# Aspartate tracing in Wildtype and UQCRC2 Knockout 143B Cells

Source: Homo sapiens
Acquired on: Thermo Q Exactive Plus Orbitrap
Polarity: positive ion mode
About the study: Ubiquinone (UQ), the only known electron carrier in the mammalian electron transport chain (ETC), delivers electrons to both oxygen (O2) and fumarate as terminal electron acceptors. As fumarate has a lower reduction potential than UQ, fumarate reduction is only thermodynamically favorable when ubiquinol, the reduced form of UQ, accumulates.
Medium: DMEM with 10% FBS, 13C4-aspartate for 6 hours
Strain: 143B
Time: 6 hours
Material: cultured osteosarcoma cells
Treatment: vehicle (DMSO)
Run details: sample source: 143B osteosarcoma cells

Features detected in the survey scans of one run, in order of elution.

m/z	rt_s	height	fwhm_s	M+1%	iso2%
233.059	555	1.1e5	26	-	-
197.041	555	8.7e4	12	-	-
212.103	555	7.0e4	6	-	-
423.182	555	4.8e4	14	-	-
161.132	555	4.7e4	22	-	-
162.022	555	4.6e4	25	-	-
163.123	555	3.8e4	13	-	-
395.109	557	2.7e5	13	-	-
519.179	557	1.8e5	23	-	-
212.084	557	1.5e5	110	-	-
195.016	557	6.8e4	14	-	-
741.124	557	5.7e4	10	-	-
791.153	557	5.5e4	16	-	-
306.075	557	5.5e4	16	-	-
198.128	557	5.1e4	46	-	-
382.989	557	4.9e4	9	-	-
445.060	558	8.2e4	12	-	-
184.100	558	7.6e4	12	-	-
292.102	558	6.1e4	12	-	-
267.195	558	4.7e4	10	-	-
352.305	558	4.0e4	9	-	-
423.130	559	1.5e5	10	-	-
519.127	559	1.3e5	14	-	-
819.123	559	1.1e5	12	-	-
213.040	559	9.8e4	12	-	-
168.065	559	8.8e4	20	-	-
112.051	559	8.5e4	17	-	-
310.113	559	6.7e4	16	-	-
198.149	559	4.9e4	144	-	-
290.020	561	2.0e5	17	-	-
456.200	561	1.1e5	17	-	-
275.039	561	1.1e5	14	-	-
324.059	561	1.0e5	16	-	-
194.033	561	9.5e4	14	-	-
248.123	561	6.6e4	10	-	-
615.154	561	6.3e4	13	-	-
343.164	561	5.2e4	12	-	-
841.101	561	4.9e4	7	-	-
257.028	561	4.6e4	7	-	-
127.123	561	4.6e4	44	-	-
405.009	562	1.6e5	16	-	-
611.099	562	1.1e5	23	-	-
126.055	562	9.7e4	20	-	-
234.025	562	9.3e4	17	-	-
205.082	562	7.5e4	16	-	-
616.044	562	6.7e4	7	-	-
422.035	562	6.1e4	13	-	-
653.146	562	5.1e4	15	-	-
400.244	562	4.7e4	15	-	-
761.219	562	4.6e4	10	-	-
251.185	562	3.9e4	44	-	-
388.181	564	3.8e4	13	-	-
166.107	564	3.7e4	19	-	-
212.127	564	3.6e4	9	-	-
93.070	565	5.0e4	57	-	-
214.159	565	3.7e4	12	-	-
630.071	567	1.3e5	22	-	-
84.012	567	6.3e4	23	-	-
192.032	567	4.2e4	16	-	-
122.097	567	3.7e4	33	-	-
388.253	567	3.7e4	22	-	-
169.072	568	7.8e4	16	-	-
260.053	568	6.5e4	13	-	-
304.190	568	6.2e4	60	-	-
160.097	568	4.2e4	68	-	-
215.128	568	3.2e4	20	-	-
234.001	570	9.9e4	13	-	-
226.180	570	4.4e4	68	-	-
188.107	570	4.2e4	32	-	-
127.075	570	3.9e4	12	-	-
262.103	571	9.6e4	20	-	-
275.171	571	8.3e4	15	-	-
129.070	571	4.7e4	46	-	-
222.149	571	4.5e4	129	-	-
121.101	571	4.5e4	52	-	-
227.128	571	4.3e4	44	-	-
176.961	571	4.3e4	10	-	-
137.071	571	4.2e4	32	-	-
134.060	571	3.9e4	16	-	-
295.226	571	3.8e4	12	-	-
164.067	572	1.3e5	32	-	-
299.121	572	8.4e4	12	-	-
157.988	572	8.2e4	35	-	-
214.969	572	6.6e4	12	-	-
259.128	572	6.2e4	9	-	-
303.177	572	6.0e4	19	-	-
158.986	572	5.7e4	22	-	-
221.074	572	5.6e4	26	-	-
118.123	572	5.4e4	16	-	-
134.118	572	5.3e4	122	-	-
141.051	572	5.1e4	26	-	-
235.117	572	4.2e4	16	-	-
101.108	572	4.2e4	31	-	-
347.166	572	3.8e4	13	-	-
211.056	572	3.8e4	13	-	-
516.425	572	3.3e4	35	-	-
294.206	572	3.1e4	10	-	-
271.143	574	2.5e5	13	-	-
262.151	574	1.1e5	13	-	-
365.104	574	1.1e5	17	-	-
255.064	574	9.0e4	13	-	-
117.960	574	5.5e4	26	-	-
255.231	574	5.0e4	17	-	-
265.079	574	4.9e4	22	-	-
173.156	574	4.6e4	19	-	-
367.164	574	4.3e4	7	-	-
187.108	574	3.9e4	19	-	-
126.128	574	3.9e4	20	-	-
537.166	574	3.6e4	10	-	-
241.031	575	1.1e5	16	-	-
171.157	575	6.1e4	22	-	-
100.025	575	4.2e4	16	-	-
235.111	575	3.4e4	12	-	-
232.140	577	2.4e5	9	-	-
243.185	577	1.9e5	12	-	-
185.111	577	1.8e5	10	-	-
115.964	577	1.4e5	22	-	-
183.186	577	1.2e5	22	-	-
204.134	577	9.1e4	12	-	-
261.155	577	8.6e4	12	-	-
133.076	577	8.5e4	9	-	-
289.162	577	8.1e4	9	-	-
156.158	577	7.7e4	48	-	-
181.031	577	7.6e4	13	-	-
146.165	577	7.2e4	12	-	-
330.060	577	6.8e4	12	-	-
83.015	577	5.7e4	22	-	-
275.091	577	5.3e4	10	-	-
228.123	577	4.8e4	208	-	-
116.962	577	4.8e4	16	-	-
99.092	577	3.3e4	22	-	-
156.991	578	1.5e5	25	-	-
318.177	578	4.8e4	7	-	-
282.279	578	4.5e4	38	-	-
192.102	578	4.5e4	17	-	-
122.006	578	4.5e4	15	-	-
258.662	578	4.4e4	12	-	-
141.102	578	3.8e4	19	-	-
371.339	578	3.2e4	20	-	-
187.071	580	1.1e5	16	-	-
253.008	580	8.4e4	16	-	-
235.092	580	6.9e4	22	-	-
142.134	580	5.0e4	52	-	-
123.117	580	3.1e4	12	-	-
97.040	580	3.0e4	10	-	-
263.124	581	8.5e4	10	-	-
206.139	581	3.6e4	13	-	-
338.076	583	1.7e5	15	-	-
259.957	583	1.1e5	10	-	-
161.980	583	5.7e4	13	-	-
300.983	583	5.5e4	28	-	-
205.004	583	4.8e4	10	-	-
267.195	583	4.4e4	118	-	-
209.059	583	4.2e4	17	-	-
91.095	583	3.3e4	25	-	-
97.029	584	8.6e4	10	-	-
316.907	584	7.2e4	36	-	-
256.175	584	4.9e4	67	-	-
278.910	584	4.2e4	10	-	-
420.331	584	3.7e4	10	-	-
364.227	584	3.2e4	9	-	-
202.123	584	3.2e4	9	-	-
227.154	584	3.1e4	16	-	-
221.117	584	3.1e4	20	-	-
256.928	586	1.0e5	29	-	-
456.840	586	9.6e4	29	-	-
358.876	586	9.1e4	28	-	-
221.076	586	6.0e4	6	-	-
183.095	586	3.8e4	35	-	-
213.185	586	3.3e4	32	-	-
214.159	586	2.9e4	17	-	-
357.933	587	1.7e5	29	-	-
245.056	587	1.6e5	25	-	-
165.091	587	4.2e4	51	-	-
223.096	587	3.8e4	54	-	-
132.077	587	3.2e4	13	-	-
115.123	587	2.8e4	13	-	-
290.146	588	4.7e4	16	-	-
136.084	588	4.5e4	71	-	-
132.081	588	3.1e4	12	-	-
134.027	590	2.0e5	19	-	-
267.064	590	7.0e4	16	-	-
184.133	590	3.6e4	32	-	-
196.133	590	2.8e4	10	-	-
438.842	591	2.0e5	17	-	-
376.971	591	1.5e5	19	-	-
638.927	591	8.8e4	12	-	-
124.112	591	4.9e4	32	-	-
262.139	591	4.7e4	16	-	-
474.948	591	4.4e4	9	-	-
178.086	591	4.2e4	26	-	-
155.070	591	3.9e4	90	-	-
163.123	591	3.9e4	13	-	-
433.886	591	3.7e4	7	-	-
160.043	591	3.6e4	12	-	-
235.004	591	3.6e4	13	-	-
278.994	593	2.3e5	19	-	-
335.073	593	1.6e5	16	-	-
263.081	593	1.3e5	38	-	-
184.048	593	7.8e4	16	-	-
